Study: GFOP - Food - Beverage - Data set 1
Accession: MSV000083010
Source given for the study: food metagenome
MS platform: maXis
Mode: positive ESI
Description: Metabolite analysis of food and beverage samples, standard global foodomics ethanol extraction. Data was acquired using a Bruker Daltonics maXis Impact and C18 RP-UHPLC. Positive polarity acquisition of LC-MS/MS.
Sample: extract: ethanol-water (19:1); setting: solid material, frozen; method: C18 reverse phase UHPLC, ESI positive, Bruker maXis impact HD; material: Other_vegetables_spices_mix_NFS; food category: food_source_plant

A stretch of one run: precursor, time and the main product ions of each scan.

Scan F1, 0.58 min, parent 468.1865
strong (>30%): 139.0386 150.0912
medium (5-30%): 127.0382 151.0953 168.0993 198.1106 245.1003 448.2182
weak (<5%): 83.0497 111.0447 120.0806 135.0674 166.0815 181.1010 196.0999 213.0725 276.1435 289.0915 466.1727 466.2187 468.1874

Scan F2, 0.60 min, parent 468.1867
strong (>30%): 139.0381 150.0906
medium (5-30%): 151.0933 168.1016 245.0975
weak (<5%): 111.0396 127.0365 140.0399 166.0884 179.0750 213.0732 289.0867 289.1245 306.1343 307.1295 412.2040 448.2114 466.2305 468.1880

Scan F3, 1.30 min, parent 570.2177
strong (>30%): 228.0866 570.2181
medium (5-30%): 136.0628 154.0483 210.0757 229.0896 408.1658

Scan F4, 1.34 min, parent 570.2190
strong (>30%): 228.0863 570.2178
medium (5-30%): 136.0592 154.0490 210.0750 229.0900 408.1720
weak (<5%): 230.0915 317.1261 542.2201

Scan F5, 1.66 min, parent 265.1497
strong (>30%): 145.0282 177.0546
medium (5-30%): 117.0333 146.0302 147.0794 149.0585 178.0571
weak (<5%): 89.0394 91.0547 117.0706 119.0843 127.0323 131.0852 133.0980 134.0364 135.0791 142.0757 143.0866 145.0999 147.1165 159.0799 159.1171 161.0927 168.0936 173.1361 179.0617 248.1341

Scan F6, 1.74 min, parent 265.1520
strong (>30%): 145.0280 177.0545
medium (5-30%): 117.0333 146.0306 149.0589 178.0584
weak (<5%): 79.0554 89.0384 93.0703 118.0342 119.0862 120.0846 121.0642 123.0438 131.0855 134.0380 135.0806 143.0842 145.0986 147.0342 147.0823 150.0644 158.0633 159.0796 159.1152 165.0925 172.0869 175.0812

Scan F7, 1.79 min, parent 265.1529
strong (>30%): 145.0282 177.0547
medium (5-30%): 117.0338 146.0304 149.0603 178.0588
weak (<5%): 89.0390 91.0551 118.0369 119.0843 121.0647 131.0859 133.1004 134.0355 135.0428 150.0636 161.0947 172.0868 173.0946 175.0754 175.1150 187.1089

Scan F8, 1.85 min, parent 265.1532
strong (>30%): 145.0278 177.0541
medium (5-30%): 117.0325 146.0319 149.0588 178.0587
weak (<5%): 89.0366 121.1045 131.0836 134.0350 135.0460 147.0401 147.0775 150.0638 157.0612 159.0799 172.0871 175.0792 179.0618 188.1148

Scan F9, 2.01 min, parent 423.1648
strong (>30%): 177.0542
medium (5-30%): 145.0278 248.1270 343.1651 423.1652
weak (<5%): 117.0329 135.0813 149.0592 150.0893 167.1164 178.0577 180.1003 197.1304 198.1149 215.1377 216.1158 265.1512 373.1764 391.1827 409.1959

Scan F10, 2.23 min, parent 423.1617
strong (>30%): 177.0547
medium (5-30%): 145.0288 167.1160 343.1637 423.1559
weak (<5%): 117.0312 137.0606 150.0935 163.0740 178.0565 248.1251 373.1743 391.1846

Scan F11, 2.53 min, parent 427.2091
strong (>30%): 177.0551
medium (5-30%): 145.0297 165.0940 167.1203 178.0582 277.1567 343.1576 344.1772 425.1816

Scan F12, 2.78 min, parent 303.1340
strong (>30%): 195.0912 285.1258
medium (5-30%): 196.0945 207.0903 225.1057 286.1250 303.1360
weak (<5%): 181.0724 182.0862 208.0981 267.1062

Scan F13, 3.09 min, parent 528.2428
strong (>30%): 510.2332 528.2426
medium (5-30%): 120.0806 140.0649 195.0875 198.1128 212.1290 216.1210 220.0948 238.1089 240.1221 258.1317 276.1445 328.1388 402.1768 403.1804 420.1899 511.2320 526.2294
weak (<5%): 124.0821 194.1156 222.1125 493.2258

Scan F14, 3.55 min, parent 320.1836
strong (>30%): 320.1833
medium (5-30%): 105.0700 131.0504 248.0930 260.1274
weak (<5%): 91.0550 205.0694

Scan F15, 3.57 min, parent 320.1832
strong (>30%): 248.0915 260.1270 320.1828
medium (5-30%): 91.0522 129.0707 147.0429 149.0590 163.0623 177.0521 202.0836 204.0682 205.0734 230.0782 232.0950 233.0598 245.1003 246.0814 249.0925 261.1311 274.1444 302.1366
weak (<5%): 137.0597

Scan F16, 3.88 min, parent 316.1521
strong (>30%): 149.0604 151.0389 189.0920 316.1540
medium (5-30%): 179.0908

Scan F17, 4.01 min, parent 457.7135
strong (>30%): 381.1328 399.1448
medium (5-30%): 130.0641 226.1207 275.1609 277.0881 277.1825 291.1044 309.1113 349.1106 366.1096 369.1344 370.1371 382.1364 455.2294
weak (<5%): 115.0846 121.0666 133.1017 234.0813 258.1479 276.1544 277.1187 305.1186 373.1517 400.1397 401.1493

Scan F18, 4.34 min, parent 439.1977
strong (>30%): 107.0862 119.0860 133.1017 135.1173 137.0963 139.0991 191.1443 203.0523 262.1800 274.1256 277.1809 289.0841 355.1714 397.1823 437.2103

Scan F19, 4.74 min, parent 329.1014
strong (>30%): 299.0544
medium (5-30%): 271.0628 281.0893 300.0583 314.0785 329.1021
weak (<5%): 119.0857 137.0576 145.0298 153.0197 177.0540 181.0138 243.0722 285.0749 301.0573 309.0879 313.0752 315.0829 316.0553

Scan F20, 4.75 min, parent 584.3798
strong (>30%): 113.0586 584.3806
medium (5-30%): 104.1089 121.0994 131.0491 135.1182 137.0583 141.0568 151.0366 277.1781 302.1787 306.1261 345.2417 347.0807 363.0911 375.1097

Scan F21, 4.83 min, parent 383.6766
strong (>30%): 374.6710 383.6756
medium (5-30%): 107.0489 239.1035 251.1033 298.1320 304.1371 306.1410 313.1378 326.1604 327.1291 341.1648 360.6775 361.1730 368.6694 369.1697 369.6817 375.1729 375.6768

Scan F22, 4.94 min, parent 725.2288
strong (>30%): 419.1330
medium (5-30%): 404.1086 420.1368 421.1413 615.3135
weak (<5%): 127.0387 138.1239 145.0493 177.0565 185.0908 212.1398 271.2432 339.1672 389.0833 405.1038 405.1743 420.0543 474.2332 475.2407 490.2599 502.2285 518.2734 562.2499 587.3182 588.3253 616.3157 700.4070 701.4033 725.2305

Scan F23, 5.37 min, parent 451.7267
strong (>30%): 451.7253
medium (5-30%): 123.1173 130.0855 137.0607 153.0560 160.0984 179.0718 315.6673 345.6583 346.1721 346.6745 352.6765 388.1950 402.2094 402.7301 418.1643 437.7316 438.2358 449.2119

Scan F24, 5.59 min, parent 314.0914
strong (>30%): 179.0703 197.0808 253.0386 271.0488 289.0593
medium (5-30%): 137.0594 151.0752 155.0701 180.0750 198.0837 217.0184 235.0265 238.0152 254.0432 256.0256 272.0528 274.0362 290.0643
weak (<5%): 91.0555 93.0699 119.0460 123.0798 131.0476 133.0662 136.0511 141.1284 152.0764 164.0474 167.0343 220.0034 236.0328 239.0179 257.0313 273.0552 275.0439 293.0532

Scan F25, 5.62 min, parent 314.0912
strong (>30%): 179.0700 197.0799 253.0382 271.0481 289.0599
medium (5-30%): 133.0652 137.0582 149.0578 151.0743 152.0776 155.0703 164.0440 180.0756 198.0856 220.0043 235.0273 238.0126 256.0236 272.0533 274.0357 290.0605
weak (<5%): 103.0540 105.0336 119.0484 123.0805 133.1045 141.1274 163.0734 177.0919 217.0141 236.0345 239.0216 254.0428 255.0422 257.0275 275.0417

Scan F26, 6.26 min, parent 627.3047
strong (>30%): 322.1050
medium (5-30%): 240.1016 323.1086
weak (<5%): 120.0438 241.1058 262.0833 292.0942 324.1109 624.0377

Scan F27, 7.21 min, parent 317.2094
strong (>30%): 131.0492 137.0587 160.1094 163.0741 217.1816 317.2057
medium (5-30%): 145.0646

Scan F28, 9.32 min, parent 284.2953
strong (>30%): 135.0427 201.0542
medium (5-30%): 115.0529 143.0478 171.0455 173.0600 202.0605 284.2940
weak (<5%): 159.0442

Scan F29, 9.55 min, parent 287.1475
strong (>30%): 115.0543 135.0437 143.0498 201.0543
medium (5-30%): 136.0470 138.0921 144.0495 151.1001 159.0432 171.0431 173.0577 202.0563
weak (<5%): 145.0606 174.0595 256.8880 287.1434

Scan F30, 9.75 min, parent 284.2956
strong (>30%): 135.0438 201.0552 284.2962
medium (5-30%): 84.0806 115.0526 143.0489 171.0447 173.0580 202.0583 266.2822
weak (<5%): 109.1009 151.0986
